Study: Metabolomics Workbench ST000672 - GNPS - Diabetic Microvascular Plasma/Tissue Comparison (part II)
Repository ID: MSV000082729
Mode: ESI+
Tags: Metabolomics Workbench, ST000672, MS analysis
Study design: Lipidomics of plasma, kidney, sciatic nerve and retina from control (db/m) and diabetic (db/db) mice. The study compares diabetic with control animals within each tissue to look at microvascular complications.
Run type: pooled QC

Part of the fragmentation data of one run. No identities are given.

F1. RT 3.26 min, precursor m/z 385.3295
59.0632 [16.3]; 73.0490 [10.6]; 88.1145 [12.3]; 111.0441 [7.6]; 129.0548 [8.8]; 253.0193 [10.7]; 268.9766 [20.6]; 270.9755 [21.1]; 310.9720 [8.7]; 312.9531 [10.9]; 312.9874 [81.9]; 314.9837 [21.5]; 324.3278 [100.0]; 324.9850 [7.7]; 325.2341 [10.1]; 326.9702 [16.1]; 367.3246 [23.7]; 385.3347 [53.9]

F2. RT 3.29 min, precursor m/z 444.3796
59.0627 [34.9]; 100.1107 [2.6]; 121.0624 [2.0]; 165.0914 [2.4]; 185.1313 [6.0]; 209.1209 [3.2]; 252.9782 [3.8]; 268.9824 [2.4]; 310.2088 [3.9]; 311.2972 [3.9]; 315.1743 [13.3]; 315.1970 [2.0]; 323.2324 [2.6]; 324.2267 [15.0]; 327.9559 [7.3]; 427.3103 [13.7]; 427.3481 [3.8]; 444.3792 [100.0]

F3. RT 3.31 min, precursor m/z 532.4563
100.1122 [17.6]; 252.9483 [4.7]; 268.9781 [100.0]; 270.9940 [22.4]; 286.9877 [21.4]; 289.0036 [20.6]; 313.0409 [13.1]; 331.0508 [48.8]; 387.1097 [4.4]; 441.1563 [7.1]; 459.1698 [5.4]; 515.2342 [34.9]; 532.4584 [42.8]

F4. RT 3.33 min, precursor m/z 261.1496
98.9754 [100.0]; 99.9790 [34.3]; 99.9943 [4.7]; 140.0038 [35.1]; 140.9952 [11.1]; 141.0031 [24.1]; 141.0145 [14.8]; 141.0434 [29.7]; 159.0018 [41.3]; 159.0358 [50.6]; 159.9940 [17.8]; 160.0370 [29.6]; 200.0647 [4.4]; 201.0176 [17.7]; 201.0603 [37.6]

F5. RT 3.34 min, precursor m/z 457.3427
155.0305 [1.8]; 173.0440 [4.1]; 268.9795 [2.3]; 323.2276 [36.6]; 326.9558 [1.7]; 343.0108 [2.3]; 397.2957 [32.9]; 457.3410 [100.0]

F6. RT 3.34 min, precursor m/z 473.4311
59.0641 [4.2]; 88.1132 [10.8]; 231.0132 [4.4]; 252.9618 [4.6]; 270.9763 [11.3]; 272.9854 [4.8]; 283.0186 [5.5]; 301.1380 [9.4]; 326.9737 [7.9]; 339.2007 [5.3]; 341.0168 [25.6]; 342.9930 [4.0]; 353.2456 [14.3]; 413.2401 [5.9]; 413.2684 [100.0]; 414.2651 [15.5]; 473.4342 [28.2]

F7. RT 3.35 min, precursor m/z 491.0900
59.0633 [12.3]; 83.0827 [7.3]; 83.0904 [4.2]; 100.1124 [100.0]; 101.1104 [39.1]; 326.9659 [7.3]; 342.0184 [17.8]; 372.9888 [8.8]; 386.9706 [58.4]; 401.0139 [7.3]; 414.1216 [8.4]; 431.2318 [24.6]; 431.2610 [11.4]; 449.0428 [5.8]

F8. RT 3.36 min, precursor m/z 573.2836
59.0633 [21.3]; 100.1100 [4.8]; 111.1180 [1.7]; 327.9595 [4.4]; 391.9583 [15.2]; 436.0044 [16.9]; 436.0383 [5.1]; 447.9578 [10.3]; 513.0735 [9.1]; 513.2604 [11.0]; 573.2881 [100.0]

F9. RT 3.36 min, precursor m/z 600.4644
133.0845 [4.1]; 177.1073 [2.1]; 221.1398 [4.1]; 326.9665 [5.4]; 386.9652 [23.3]; 400.9919 [9.1]; 415.2570 [20.6]; 433.0564 [4.1]; 461.0098 [8.2]; 461.0262 [6.4]; 462.9573 [10.2]; 496.1765 [2.6]; 505.1502 [3.6]; 540.1962 [2.8]; 541.3120 [9.7]; 541.3317 [9.5]; 583.4537 [8.1]; 600.4636 [100.0]

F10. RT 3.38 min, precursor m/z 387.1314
59.0606 [4.9]; 210.9876 [4.4]; 223.0649 [8.4]; 281.0583 [7.6]; 297.0785 [5.2]; 312.9400 [10.0]; 312.9547 [10.0]; 312.9866 [5.3]; 313.2601 [10.6]; 326.9684 [66.0]; 327.0124 [4.1]; 342.9799 [5.6]; 370.9379 [100.0]; 384.9550 [17.7]

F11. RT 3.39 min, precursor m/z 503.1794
111.1170 [7.5]; 312.9871 [71.4]; 315.0072 [11.8]; 326.9648 [100.0]; 328.9645 [10.1]; 328.9805 [4.5]; 357.0476 [8.9]; 375.0583 [17.3]; 386.9629 [4.1]; 503.1754 [10.8]

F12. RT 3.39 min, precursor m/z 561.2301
59.0627 [15.0]; 235.1503 [7.3]; 269.9771 [20.9]; 270.9817 [10.5]; 290.0102 [5.4]; 326.9460 [8.6]; 326.9632 [56.3]; 328.9679 [8.7]; 332.0508 [11.6]; 386.9617 [12.5]; 501.0939 [10.7]; 501.1682 [21.4]; 501.2994 [25.0]; 561.2369 [100.0]

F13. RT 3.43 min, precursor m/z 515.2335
252.9486 [6.8]; 252.9858 [7.8]; 254.9652 [4.7]; 268.9776 [100.0]; 270.9957 [55.6]; 286.9924 [7.8]; 289.0077 [21.4]; 313.0447 [17.1]; 323.2341 [7.6]; 331.0513 [42.8]; 369.1032 [4.3]; 387.1161 [4.1]; 457.2844 [9.6]; 515.2260 [10.3]

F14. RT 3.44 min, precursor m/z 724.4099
365.3223 [100.0]; 366.3266 [90.3]

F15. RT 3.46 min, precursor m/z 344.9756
98.9821 [4.2]; 285.2944 [12.6]; 326.9710 [100.0]; 328.0217 [4.7]; 328.0771 [20.5]

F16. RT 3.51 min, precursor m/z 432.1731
252.9458 [9.4]; 252.9803 [10.3]; 254.9636 [6.1]; 268.9771 [100.0]; 270.9912 [27.0]; 289.0046 [9.5]; 313.0430 [8.9]; 355.0881 [12.4]; 415.1475 [18.1]; 432.1759 [5.0]

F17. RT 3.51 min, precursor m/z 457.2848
323.2245 [100.0]; 397.2665 [12.0]; 397.2870 [6.5]; 457.2804 [90.4]

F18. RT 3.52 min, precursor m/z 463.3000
104.9905 [9.1]; 326.9594 [5.3]; 329.2410 [6.1]; 381.2980 [100.0]; 401.0013 [6.0]; 402.9879 [4.7]; 403.2821 [27.2]; 446.1241 [6.3]; 460.9536 [5.7]; 463.2959 [55.2]

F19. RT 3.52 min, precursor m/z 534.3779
270.9776 [7.3]; 287.1199 [5.1]; 310.9694 [5.3]; 312.9853 [50.3]; 326.9639 [100.0]; 328.9757 [7.4]; 329.2139 [15.4]; 359.2199 [11.2]; 383.0654 [20.1]; 401.0731 [21.6]; 405.2249 [9.9]; 439.1291 [6.9]; 443.1152 [17.6]; 457.1367 [9.7]; 461.2920 [32.3]; 499.1868 [7.9]; 517.1889 [7.7]; 517.2218 [7.9]

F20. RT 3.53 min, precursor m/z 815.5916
323.2260 [27.6]; 397.2619 [9.6]; 415.2726 [6.0]; 457.2828 [100.0]; 663.5214 [11.1]; 681.5320 [11.2]; 755.5701 [40.7]; 815.5899 [95.2]

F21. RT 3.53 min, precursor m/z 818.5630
323.2249 [15.6]; 397.2619 [5.5]; 460.2574 [56.3]; 755.5717 [4.1]; 818.5643 [100.0]

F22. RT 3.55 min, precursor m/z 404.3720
207.0314 [69.5]; 223.0686 [95.2]; 268.9744 [20.0]; 277.1165 [27.1]; 281.0434 [51.2]; 281.0564 [100.0]; 297.0885 [70.2]; 313.2760 [64.9]; 327.2918 [29.5]; 327.9594 [29.5]; 327.9823 [29.5]; 328.9767 [29.6]; 344.0419 [52.9]; 369.2904 [35.2]; 369.3031 [90.0]; 386.3354 [56.1]; 387.3079 [24.1]; 387.9243 [32.1]

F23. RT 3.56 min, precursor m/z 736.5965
245.1581 [5.0]; 323.2243 [8.5]; 341.3032 [17.4]; 342.3073 [23.1]; 343.3113 [12.3]; 359.3153 [20.1]; 360.3179 [31.4]; 361.3203 [18.3]; 376.3426 [10.5]; 377.3436 [19.3]; 378.2884 [100.0]; 378.3467 [13.3]; 378.7893 [18.5]; 415.2719 [5.7]; 557.4415 [96.9]; 557.9421 [40.5]; 736.5944 [15.7]

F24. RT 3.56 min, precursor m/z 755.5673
285.1639 [2.5]; 323.2253 [27.7]; 397.2802 [46.9]; 415.2733 [18.9]; 464.2773 [2.4]; 480.2755 [4.6]; 489.3067 [2.7]; 576.4160 [5.6]; 663.5244 [26.0]; 681.5325 [24.5]; 738.5247 [2.3]; 755.5659 [100.0]

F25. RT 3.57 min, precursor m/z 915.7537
378.2888 [59.7]; 378.7905 [10.8]; 557.4425 [100.0]; 557.9443 [36.7]; 736.5967 [27.0]; 737.0963 [17.4]; 915.7466 [4.5]

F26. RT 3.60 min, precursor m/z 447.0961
73.0484 [22.1]; 323.2333 [8.0]; 326.9698 [100.0]; 328.9714 [18.7]; 329.0096 [8.0]; 341.0103 [52.4]; 341.0349 [47.0]; 343.0009 [10.9]; 372.9898 [22.8]; 381.2849 [15.1]; 386.9342 [22.5]; 386.9759 [47.1]; 387.2972 [46.4]; 400.9905 [8.9]; 402.9577 [41.4]; 429.0816 [30.5]; 429.1096 [13.7]; 444.9375 [18.7]

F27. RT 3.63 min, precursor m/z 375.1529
151.1156 [6.0]; 213.1912 [24.9]; 214.1898 [14.3]; 249.2631 [7.7]; 292.2247 [4.2]; 298.9341 [12.6]; 312.9774 [12.9]; 314.9350 [8.6]; 326.9624 [19.8]; 326.9769 [13.2]; 328.9604 [4.4]; 341.3103 [100.0]; 341.3406 [9.0]; 357.0417 [13.8]

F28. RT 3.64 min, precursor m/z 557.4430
223.0487 [6.1]; 245.1585 [11.6]; 323.2257 [32.9]; 341.3045 [4.2]; 378.2893 [100.0]; 378.7896 [22.7]; 415.2709 [14.2]; 557.4423 [59.1]

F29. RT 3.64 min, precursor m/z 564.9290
190.0017 [4.6]; 238.0221 [27.6]; 330.9691 [5.0]; 338.2011 [70.5]; 339.1976 [12.3]; 341.2926 [6.0]; 341.3117 [13.8]; 385.7783 [66.8]; 386.2735 [4.4]; 412.2383 [18.1]; 413.2367 [3.4]; 430.2231 [3.5]; 430.2466 [63.2]; 431.2521 [3.5]; 486.2739 [33.0]; 487.2702 [3.7]; 504.2792 [10.6]; 564.9273 [100.0]

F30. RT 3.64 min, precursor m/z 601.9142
199.0589 [4.9]; 211.0641 [17.9]; 249.0790 [7.3]; 253.0800 [7.8]; 267.0914 [9.4]; 331.1550 [18.7]; 349.1667 [22.3]; 367.1754 [4.9]; 413.7500 [8.2]; 414.2623 [4.7]; 422.7551 [26.6]; 462.9511 [4.9]; 478.3265 [100.0]; 479.3368 [13.2]; 532.3024 [5.3]; 583.9087 [11.5]; 584.3854 [10.4]; 584.4537 [5.6]

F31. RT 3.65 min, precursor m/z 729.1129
237.1694 [6.0]; 307.2475 [5.3]; 341.3024 [6.6]; 365.3141 [4.2]; 370.2983 [56.5]; 370.8022 [62.5]; 371.3022 [14.3]; 399.3001 [31.2]; 400.3006 [11.1]; 455.3264 [7.9]; 473.3297 [4.9]; 549.4176 [4.9]; 549.4568 [32.9]; 549.8476 [5.4]; 549.9543 [100.0]; 550.4213 [14.3]; 550.4528 [25.4]; 729.1116 [19.4]

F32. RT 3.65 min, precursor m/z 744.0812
238.0255 [6.7]; 338.2019 [16.9]; 341.3054 [17.1]; 385.7767 [70.9]; 386.2784 [10.4]; 412.2382 [15.2]; 430.2498 [27.8]; 442.3477 [4.2]; 486.2749 [14.3]; 504.2820 [11.5]; 564.9312 [100.0]; 565.4304 [41.8]; 678.5076 [4.3]; 708.6066 [13.6]; 744.0854 [23.1]

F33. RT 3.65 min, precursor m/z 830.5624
338.2014 [19.5]; 341.3043 [8.7]; 412.2386 [10.0]; 430.2482 [4.1]; 454.2477 [11.6]; 472.2587 [57.2]; 678.4960 [14.7]; 696.4817 [4.6]; 696.5109 [12.4]; 752.5316 [16.7]; 770.5439 [100.0]; 830.5609 [74.8]

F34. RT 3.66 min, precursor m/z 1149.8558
663.5245 [5.0]; 681.5362 [5.8]; 755.5665 [17.0]; 791.5460 [100.0]; 1149.8544 [17.5]

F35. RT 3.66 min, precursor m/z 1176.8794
460.2573 [19.9]; 755.5665 [7.3]; 756.5706 [10.4]; 818.5660 [100.0]; 1176.8792 [9.2]

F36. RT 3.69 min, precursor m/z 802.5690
178.0181 [9.8]; 184.0733 [28.1]; 326.2684 [5.0]; 327.2726 [5.2]; 399.2943 [14.7]; 442.3049 [4.2]; 443.3034 [12.8]; 444.2803 [100.0]; 647.5491 [5.7]; 665.5511 [17.5]; 668.5564 [6.8]; 739.5891 [40.4]; 740.5903 [7.9]; 742.5960 [26.8]; 756.5859 [4.2]; 767.4778 [4.3]; 784.5435 [7.2]; 785.5203 [6.1]

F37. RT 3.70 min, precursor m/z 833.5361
184.0727 [22.7]; 208.9718 [6.3]; 338.2003 [28.9]; 341.3058 [9.4]; 412.2386 [19.1]; 430.2500 [9.3]; 474.2662 [5.7]; 475.2342 [83.9]; 678.4935 [28.4]; 696.5057 [17.0]; 734.5253 [6.8]; 752.5365 [21.3]; 770.5430 [100.0]; 771.5349 [11.7]; 773.5400 [60.9]; 797.5480 [7.5]; 799.5686 [7.5]; 815.5573 [7.7]

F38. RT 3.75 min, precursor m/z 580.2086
179.0008 [4.4]; 249.0788 [4.3]; 298.9351 [6.3]; 307.1215 [6.5]; 312.9503 [19.9]; 326.9666 [16.1]; 327.9673 [4.0]; 328.9644 [18.8]; 370.9368 [6.0]; 372.9897 [45.5]; 386.9684 [100.0]; 400.9852 [4.3]; 435.1019 [5.1]; 443.0684 [46.0]; 503.1261 [36.0]; 545.1694 [6.4]; 563.1915 [5.5]; 580.2093 [19.4]

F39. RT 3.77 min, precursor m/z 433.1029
312.9852 [12.8]; 326.9628 [100.0]; 326.9909 [4.7]; 328.9861 [14.6]; 344.9722 [6.7]; 349.0065 [9.7]; 386.9763 [12.1]; 388.9671 [7.1]; 391.0464 [4.1]

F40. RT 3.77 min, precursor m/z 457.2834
173.0422 [4.6]; 323.2259 [95.7]; 397.2596 [13.3]; 397.2928 [36.6]; 457.2797 [100.0]

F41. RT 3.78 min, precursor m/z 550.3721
257.1209 [12.1]; 261.1464 [17.0]; 314.9821 [14.6]; 326.9645 [100.0]; 328.9613 [15.9]; 328.9808 [21.2]; 329.2122 [33.0]; 343.1892 [17.4]; 346.9884 [15.5]; 372.9865 [12.5]; 376.0078 [10.8]; 386.9655 [14.6]; 387.9684 [17.5]; 401.2709 [24.2]; 403.9751 [9.9]; 413.2804 [12.6]; 490.2610 [17.6]; 550.3795 [73.6]

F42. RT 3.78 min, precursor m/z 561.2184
312.9879 [9.8]; 326.9659 [100.0]; 328.9813 [12.7]; 330.9974 [8.0]; 373.0400 [6.9]; 391.0574 [5.7]; 433.0999 [9.4]; 561.2163 [4.9]

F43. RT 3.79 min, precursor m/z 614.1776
223.0634 [16.4]; 266.9990 [23.3]; 281.0520 [18.6]; 341.0114 [10.0]; 355.0724 [100.0]; 371.0995 [32.8]; 386.9672 [13.0]; 388.9630 [8.0]; 429.0878 [9.4]; 446.9542 [8.0]; 446.9894 [8.6]; 460.9615 [14.5]; 462.9689 [12.2]; 477.0035 [8.6]; 520.9637 [17.9]; 534.9765 [14.1]; 583.9317 [8.2]; 614.1760 [49.3]

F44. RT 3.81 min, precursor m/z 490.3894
83.0869 [6.1]; 100.1130 [68.3]; 268.9778 [41.3]; 286.9886 [12.8]; 311.0268 [3.5]; 329.0353 [3.8]; 371.0811 [5.0]; 391.2821 [3.7]; 413.1281 [9.0]; 473.1862 [6.7]; 490.3875 [100.0]

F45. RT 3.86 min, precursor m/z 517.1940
111.1179 [5.6]; 310.9778 [4.1]; 312.9871 [36.4]; 315.0076 [9.6]; 323.2263 [36.3]; 326.9658 [100.0]; 331.0027 [4.2]; 333.0083 [5.3]; 389.0675 [5.8]; 397.2584 [7.5]; 457.2844 [88.3]; 517.1907 [18.5]

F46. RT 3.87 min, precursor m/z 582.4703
88.1135 [4.2]; 314.9464 [5.7]; 326.9724 [4.4]; 328.9606 [9.3]; 372.9224 [5.0]; 374.9903 [17.5]; 386.9658 [100.0]; 387.9658 [11.7]; 388.9713 [54.7]; 401.9886 [4.9]; 402.9628 [19.5]; 402.9860 [10.8]; 431.0274 [14.7]; 435.0339 [4.9]; 445.0649 [20.5]; 449.0441 [6.3]; 505.1228 [22.8]; 582.4670 [41.8]

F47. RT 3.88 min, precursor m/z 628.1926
207.0318 [9.7]; 223.0636 [27.2]; 266.9991 [26.1]; 281.0512 [24.9]; 297.0818 [8.4]; 341.0182 [21.0]; 355.0701 [100.0]; 371.1014 [95.6]; 429.0879 [18.1]; 445.1197 [28.7]; 446.9724 [5.5]; 593.1562 [8.3]; 611.1684 [5.8]; 628.1931 [55.6]

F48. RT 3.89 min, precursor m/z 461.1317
282.9872 [8.8]; 295.1954 [6.7]; 312.9884 [6.9]; 326.9726 [73.8]; 328.9726 [21.3]; 328.9926 [4.7]; 370.9456 [10.0]; 382.8896 [10.2]; 384.9472 [11.1]; 384.9594 [5.1]; 386.9500 [29.9]; 386.9690 [59.8]; 388.9722 [15.4]; 400.9815 [100.0]; 401.0099 [13.9]; 401.0333 [7.8]; 401.0777 [7.8]; 461.1309 [9.3]

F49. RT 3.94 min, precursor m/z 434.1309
310.9751 [4.8]; 312.9881 [82.6]; 314.9953 [7.8]; 325.3087 [5.9]; 326.9666 [100.0]; 328.9792 [11.0]; 330.9950 [4.7]; 373.9622 [4.2]; 399.3433 [5.5]; 417.1063 [9.2]; 417.3607 [4.5]; 434.1275 [8.0]

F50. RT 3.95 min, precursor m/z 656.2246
266.1386 [2.1]; 371.0899 [2.0]; 388.9672 [17.4]; 404.9621 [3.1]; 433.0242 [2.1]; 444.9482 [2.2]; 446.9732 [27.8]; 448.9893 [8.2]; 460.9542 [24.6]; 462.9495 [5.1]; 462.9856 [2.2]; 491.0281 [6.3]; 518.9837 [2.3]; 519.0383 [4.1]; 520.9405 [6.3]; 537.0446 [5.0]; 579.0925 [3.1]; 656.2214 [100.0]

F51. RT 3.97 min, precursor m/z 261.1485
98.9756 [100.0]; 99.9795 [18.2]; 99.9933 [4.4]; 140.0005 [24.2]; 140.0171 [5.3]; 141.0051 [19.2]; 141.0295 [7.4]; 158.9979 [17.8]; 159.0326 [17.8]; 159.9981 [24.8]; 160.0388 [15.8]; 194.1786 [5.0]; 201.0256 [5.0]; 201.0659 [20.0]

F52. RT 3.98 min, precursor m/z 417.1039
89.1153 [7.5]; 107.9660 [4.6]; 266.9891 [7.2]; 266.9999 [9.0]; 268.9810 [13.3]; 294.9401 [5.7]; 296.9080 [9.5]; 312.9552 [9.8]; 312.9872 [64.6]; 314.9859 [5.9]; 326.9644 [100.0]; 326.9955 [8.7]; 357.0331 [24.4]; 357.0959 [8.4]; 376.3103 [7.9]; 384.9546 [10.9]; 400.9801 [35.8]; 417.1072 [12.0]

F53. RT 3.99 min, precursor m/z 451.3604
59.0633 [100.0]; 60.0656 [15.1]; 60.0836 [19.0]; 102.1301 [22.8]; 273.9636 [12.7]; 327.9625 [11.1]; 356.9359 [11.6]; 373.9601 [11.8]; 386.9692 [42.9]; 386.9857 [9.0]; 387.9673 [43.0]; 388.9457 [42.2]; 388.9679 [24.9]; 392.2836 [21.2]; 393.2148 [12.1]; 434.1734 [12.8]; 434.1983 [11.2]; 434.3734 [12.8]

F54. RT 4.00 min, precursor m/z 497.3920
59.0625 [23.1]; 105.1157 [8.7]; 184.0715 [60.1]; 185.0784 [10.4]; 284.1749 [7.1]; 329.0047 [9.6]; 377.2034 [8.2]; 389.9526 [8.3]; 410.2039 [8.5]; 415.2769 [25.3]; 418.0710 [15.1]; 420.0791 [8.6]; 437.2581 [8.8]; 437.2964 [11.0]; 454.3256 [7.9]; 479.3154 [11.5]; 479.3483 [15.0]; 497.3946 [100.0]

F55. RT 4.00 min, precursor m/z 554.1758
207.0314 [5.3]; 266.9969 [10.1]; 281.0493 [15.6]; 326.9630 [4.7]; 328.9607 [4.8]; 341.0205 [6.2]; 355.0690 [100.0]; 373.0778 [5.0]; 385.2908 [5.4]; 386.9654 [8.1]; 400.9820 [14.4]; 402.9830 [5.2]; 429.0845 [27.2]; 447.1009 [5.5]; 475.0392 [8.2]; 537.3781 [7.8]; 554.1744 [40.9]

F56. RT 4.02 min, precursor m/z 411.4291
88.1122 [66.9]; 150.0274 [20.1]; 151.0270 [20.2]; 175.0136 [5.4]; 217.0480 [16.1]; 231.0724 [37.5]; 268.9803 [29.2]; 281.0139 [4.6]; 337.2370 [15.1]; 351.2537 [51.4]; 369.1915 [21.1]; 394.2990 [27.2]; 411.4284 [100.0]

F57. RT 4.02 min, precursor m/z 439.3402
80.9469 [1.0]; 88.1113 [0.8]; 133.0860 [0.6]; 256.9679 [2.7]; 274.9802 [5.5]; 312.9983 [2.9]; 379.0155 [4.3]; 379.2321 [3.2]; 379.2664 [2.2]; 379.3406 [10.8]; 439.3362 [100.0]

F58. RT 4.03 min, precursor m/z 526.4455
88.1131 [59.5]; 184.0685 [8.3]; 185.0744 [6.3]; 253.0131 [7.3]; 298.9294 [8.0]; 313.9835 [13.6]; 326.9784 [20.8]; 327.0039 [13.9]; 327.2019 [27.7]; 328.9680 [12.5]; 341.1830 [8.5]; 361.0040 [11.7]; 372.9926 [17.8]; 374.9919 [19.3]; 447.0449 [30.8]; 449.0664 [13.0]; 508.3701 [24.2]; 526.4474 [100.0]

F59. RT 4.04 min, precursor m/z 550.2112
179.0033 [5.5]; 312.9534 [6.2]; 312.9846 [8.1]; 314.9889 [6.1]; 326.9658 [100.0]; 327.9676 [5.2]; 328.9704 [24.4]; 343.0114 [6.4]; 346.9954 [12.9]; 364.9996 [6.9]; 383.0597 [6.9]; 389.0377 [7.1]; 401.0188 [13.7]; 407.0443 [11.2]; 473.1272 [9.0]; 490.2394 [4.1]; 550.2141 [13.0]

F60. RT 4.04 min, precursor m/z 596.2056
326.9674 [5.9]; 386.9289 [4.5]; 386.9663 [100.0]; 388.9732 [13.2]; 400.9851 [21.3]; 402.9657 [19.9]; 403.9610 [4.5]; 414.9987 [31.7]; 417.0149 [10.1]; 431.0277 [4.2]; 446.9724 [11.6]; 448.9872 [4.3]; 449.0475 [6.7]; 459.0642 [10.4]; 477.0684 [4.9]; 491.0910 [5.0]; 519.1195 [6.7]; 596.2091 [27.8]

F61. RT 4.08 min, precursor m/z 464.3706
74.0985 [31.3]; 191.0007 [4.4]; 207.0343 [15.5]; 223.0656 [21.6]; 266.9987 [19.2]; 281.0506 [34.4]; 297.0726 [7.9]; 297.0894 [4.6]; 326.9736 [4.2]; 355.0699 [100.0]; 357.0860 [11.6]; 447.1415 [5.7]; 464.3752 [63.1]

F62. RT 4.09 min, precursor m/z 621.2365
59.0643 [20.8]; 59.0705 [3.2]; 326.9635 [10.4]; 327.9724 [14.6]; 328.9627 [38.0]; 330.9695 [3.0]; 346.9770 [4.6]; 386.9649 [20.5]; 391.0440 [14.6]; 487.2238 [1.8]; 526.2067 [9.4]; 561.1840 [3.9]; 576.2207 [5.9]; 586.4314 [4.0]; 586.4519 [13.9]; 604.4139 [6.1]; 604.4547 [41.4]; 621.2283 [100.0]

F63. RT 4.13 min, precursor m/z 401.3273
88.1143 [78.6]; 89.1162 [24.2]; 271.1487 [9.4]; 272.1588 [28.2]; 296.9543 [13.3]; 312.9537 [8.6]; 326.9655 [100.0]; 326.9980 [12.1]; 340.9801 [32.3]; 341.0948 [73.6]; 341.3107 [25.2]; 360.1794 [8.5]; 360.3214 [18.1]; 360.3372 [8.5]; 383.0530 [10.3]; 383.3149 [39.8]; 384.2897 [19.1]; 384.9532 [40.7]

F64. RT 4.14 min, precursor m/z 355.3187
73.0488 [21.7]; 85.1040 [2.9]; 88.1082 [4.4]; 95.0856 [1.5]; 99.0815 [3.1]; 166.0800 [2.0]; 199.0915 [6.6]; 234.9041 [9.5]; 252.1788 [9.9]; 267.0015 [34.5]; 294.9154 [8.0]; 312.9784 [5.5]; 338.3538 [2.9]; 355.3184 [100.0]

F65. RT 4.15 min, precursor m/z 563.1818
111.1144 [6.4]; 173.0782 [10.8]; 298.9276 [9.6]; 312.9457 [30.4]; 326.9649 [28.9]; 370.9301 [12.0]; 372.9861 [71.1]; 374.9926 [13.1]; 375.0102 [30.8]; 386.9666 [100.0]; 387.9745 [4.9]; 388.9631 [27.0]; 417.0547 [7.3]; 503.0612 [6.8]; 503.1087 [4.9]; 563.1755 [34.2]

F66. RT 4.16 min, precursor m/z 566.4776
88.1125 [35.1]; 328.9641 [12.5]; 369.3524 [23.4]; 372.9873 [8.7]; 386.9644 [62.0]; 389.9663 [6.2]; 400.9819 [12.8]; 401.0124 [5.4]; 414.9920 [5.9]; 415.0127 [6.9]; 429.0511 [29.2]; 443.0051 [4.7]; 443.0341 [26.8]; 445.0547 [9.8]; 447.0653 [5.0]; 489.1183 [6.2]; 549.1713 [11.9]; 566.4727 [100.0]

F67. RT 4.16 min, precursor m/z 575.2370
312.9879 [17.7]; 326.9649 [100.0]; 328.9771 [16.1]; 330.9972 [12.3]; 373.0426 [4.1]; 391.0554 [12.3]; 575.2415 [10.1]

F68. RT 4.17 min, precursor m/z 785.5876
184.0731 [14.3]; 394.2847 [2.5]; 413.2670 [60.2]; 785.5845 [100.0]

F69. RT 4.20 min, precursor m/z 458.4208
88.1131 [61.5]; 155.0260 [11.4]; 173.0376 [6.7]; 174.0415 [7.0]; 268.9786 [37.1]; 285.1736 [8.3]; 286.1711 [6.2]; 286.9864 [11.9]; 288.9956 [10.7]; 324.2303 [13.8]; 327.9717 [8.9]; 331.0453 [4.4]; 339.3217 [4.5]; 397.2907 [13.8]; 398.2961 [100.0]; 440.2227 [5.1]; 441.3215 [25.7]; 458.4217 [58.2]

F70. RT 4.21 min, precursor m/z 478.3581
88.1136 [100.0]; 281.0516 [10.8]; 297.0815 [4.4]; 355.0696 [8.1]; 371.1002 [12.1]

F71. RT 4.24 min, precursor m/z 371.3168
59.0639 [22.4]; 73.0471 [10.7]; 83.0530 [9.5]; 88.1127 [15.0]; 101.0595 [7.1]; 111.0426 [19.7]; 129.0549 [29.2]; 147.0611 [9.1]; 250.9676 [24.3]; 252.9372 [11.2]; 259.1882 [17.0]; 266.9964 [73.7]; 270.1454 [5.1]; 281.0521 [13.1]; 326.9651 [10.4]; 355.0315 [12.3]; 355.0690 [100.0]; 371.3152 [40.4]

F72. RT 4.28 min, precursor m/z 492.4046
102.1285 [49.4]; 312.9850 [10.8]; 326.9652 [100.0]; 328.9800 [11.8]; 330.9970 [4.3]; 373.0466 [7.9]; 415.0924 [7.0]; 475.1467 [6.1]; 492.4027 [26.1]

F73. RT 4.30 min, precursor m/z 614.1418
372.9549 [26.3]; 372.9925 [10.9]; 386.9673 [100.0]; 402.9787 [11.1]; 432.9941 [59.4]; 435.0049 [17.3]; 446.9619 [51.0]; 460.9537 [85.1]; 474.9458 [12.6]; 477.0151 [10.6]; 492.9891 [22.1]; 520.9524 [7.9]; 535.0059 [39.6]; 537.0395 [23.0]; 553.9844 [13.0]; 579.1135 [8.3]; 597.0757 [14.1]; 614.1367 [27.8]

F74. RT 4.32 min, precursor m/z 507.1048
88.1122 [17.3]; 271.9759 [24.8]; 281.0500 [14.0]; 328.9637 [22.2]; 339.1138 [15.4]; 374.9935 [19.4]; 386.9578 [52.1]; 388.9633 [27.5]; 400.9855 [80.4]; 402.9662 [33.6]; 430.1795 [17.4]; 432.9207 [51.1]; 446.9160 [36.5]; 446.9408 [86.7]; 447.1707 [14.2]; 460.9545 [100.0]; 489.0466 [72.1]; 491.0632 [18.5]
